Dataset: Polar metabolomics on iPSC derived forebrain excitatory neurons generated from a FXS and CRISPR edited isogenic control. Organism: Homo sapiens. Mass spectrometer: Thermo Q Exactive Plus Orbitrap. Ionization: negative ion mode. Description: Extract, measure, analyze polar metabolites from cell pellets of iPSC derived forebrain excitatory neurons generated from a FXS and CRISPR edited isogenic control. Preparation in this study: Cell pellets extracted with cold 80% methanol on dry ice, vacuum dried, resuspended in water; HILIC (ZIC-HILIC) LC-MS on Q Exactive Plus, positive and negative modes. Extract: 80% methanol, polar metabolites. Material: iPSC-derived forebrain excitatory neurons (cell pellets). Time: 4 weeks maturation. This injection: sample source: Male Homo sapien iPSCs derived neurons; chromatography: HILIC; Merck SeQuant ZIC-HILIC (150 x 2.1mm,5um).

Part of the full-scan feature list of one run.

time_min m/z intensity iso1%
12.72 110.024 5.5e5 -
12.74 342.044 3.2e5 17
12.82 91.029 4.1e5 -
12.89 130.086 5.8e5 -
12.89 116.070 3.7e5 -
12.94 83.024 4.6e5 -
12.96 93.033 4.1e5 -
13.01 78.958 9.1e5 -
13.01 91.029 4.4e5 -
13.01 196.894 3.1e5 -
13.11 106.040 4.4e6 -
13.11 91.029 5.0e5 -
13.15 93.033 4.0e5 -
13.20 130.086 5.7e5 -
13.25 173.104 1.2e6 6
13.25 131.081 2.8e5 -
13.27 106.040 3.4e6 -
13.32 82.028 3.1e5 -
13.37 106.040 3.6e6 -
13.37 107.035 2.3e6 -
13.37 109.039 1.1e6 -
13.37 145.051 9.8e5 8
13.37 83.024 6.4e5 3
13.37 148.051 5.6e5 -
13.37 91.029 5.3e5 -
13.37 134.035 5.0e5 -
13.37 136.051 4.8e5 -
13.37 130.040 4.1e5 8
13.37 92.024 3.9e5 -
13.40 131.035 8.1e5 7
13.40 122.035 5.9e5 -
13.40 118.040 5.1e5 9
13.40 121.051 5.1e5 -
13.40 157.051 4.4e5 -
13.40 120.056 3.8e5 8
13.40 90.008 3.7e5 -
13.40 105.045 3.4e5 -
13.40 175.062 3.2e5 -
13.42 80.964 3.2e5 -
13.52 93.033 4.1e5 -
13.54 106.040 3.8e6 -
13.54 116.070 3.9e5 -
13.54 134.046 3.3e5 -
13.59 76.969 2.9e5 -
13.61 130.086 5.3e5 -
13.66 93.033 4.2e5 -
13.69 83.024 6.0e5 -
13.71 134.046 3.2e5 -
13.76 130.086 4.8e5 9
13.78 94.979 1.2e6 -
13.81 148.051 4.1e5 -
13.83 91.029 3.9e5 4
13.90 116.071 3.9e5 6
13.98 94.979 1.2e6 -
14.00 106.040 3.3e6 -
14.00 83.024 6.2e5 -
14.00 148.051 4.8e5 -
14.00 91.029 4.7e5 6
14.00 121.051 4.3e5 -
14.00 136.051 4.1e5 -
14.00 108.019 3.0e5 -
14.05 93.033 4.0e5 -
14.07 80.964 2.9e5 -
14.19 78.958 6.5e5 -
14.19 91.029 3.2e5 -
14.22 134.046 3.5e5 8
14.24 106.040 2.6e6 -
14.24 83.024 5.3e5 -
14.34 106.040 1.9e6 -
14.34 78.958 6.5e5 -
14.34 130.086 4.8e5 -
14.41 130.086 4.7e5 -
14.44 136.050 3.1e5 -
14.46 134.046 3.3e5 -
14.51 93.033 4.1e5 -
14.51 91.029 4.0e5 -
14.53 78.958 5.9e5 -
14.53 134.046 3.3e5 -
14.58 106.040 2.8e6 -
14.58 83.024 5.0e5 -
14.58 122.035 3.8e5 5
14.58 136.051 2.9e5 -
14.61 80.964 2.9e5 -
14.63 130.086 4.1e5 -
14.75 93.033 3.9e5 -
14.85 106.040 3.3e6 -
14.85 83.024 6.8e5 -
14.85 148.051 4.9e5 8
14.85 91.029 4.6e5 -
14.85 134.035 3.9e5 -
14.85 118.040 3.7e5 -
14.85 105.045 3.0e5 -
14.85 133.051 2.9e5 -
14.92 130.086 4.4e5 -
14.99 83.024 4.9e5 -
14.99 91.029 3.9e5 -
15.02 130.086 4.4e5 9
15.02 93.033 4.1e5 -
15.02 80.964 3.0e5 -
15.04 134.046 3.5e5 -
15.11 91.029 5.7e5 -
15.14 106.040 3.6e6 -
15.14 83.024 7.9e5 -
15.14 121.051 4.6e5 -
15.14 82.028 3.7e5 -
15.19 117.927 6.4e5 -
15.26 91.029 3.9e5 -
15.28 134.046 3.4e5 -
15.31 78.958 4.8e5 -
15.40 130.086 4.3e5 -
15.40 82.028 3.1e5 -
15.40 114.933 2.9e5 -
15.43 83.024 8.5e5 -
15.43 134.894 3.0e5 -
15.45 106.040 3.9e6 -
15.45 122.035 7.0e5 -
15.45 148.051 6.2e5 -
15.45 91.029 6.1e5 -
15.45 118.040 4.7e5 -
15.48 134.046 3.7e5 7
15.53 78.958 4.7e5 -
15.53 130.086 4.0e5 7
15.60 83.024 7.0e5 -
15.60 82.028 3.4e5 -
15.65 91.029 5.6e5 -
15.67 107.035 2.5e6 -
15.67 122.035 6.6e5 5
15.67 148.051 6.0e5 -
15.67 134.035 5.4e5 -
15.67 121.051 5.1e5 -
15.67 136.051 4.9e5 8
15.67 130.040 4.1e5 9
15.67 120.056 4.0e5 -
15.67 90.008 3.8e5 -
15.72 93.033 3.9e5 -
15.74 130.086 4.4e5 -
15.86 93.033 3.8e5 -
15.89 91.029 4.4e5 -
15.91 122.035 5.4e5 -
15.91 121.051 4.2e5 -
15.91 120.056 3.5e5 -
15.94 83.024 6.2e5 -
15.94 134.894 2.9e5 -
16.06 83.024 4.6e5 -
16.11 148.051 3.4e5 -
16.18 83.024 9.4e5 4
16.18 91.029 6.6e5 5
16.18 121.051 5.2e5 -
16.18 93.033 4.0e5 -
16.18 82.028 3.9e5 -
16.18 130.086 3.4e5 -
16.18 81.044 2.8e5 -
16.20 120.056 3.1e5 -
16.20 114.933 2.8e5 -
16.30 83.024 7.3e5 -
16.30 93.033 3.8e5 -
16.40 83.024 7.1e5 -
16.40 91.029 5.4e5 -
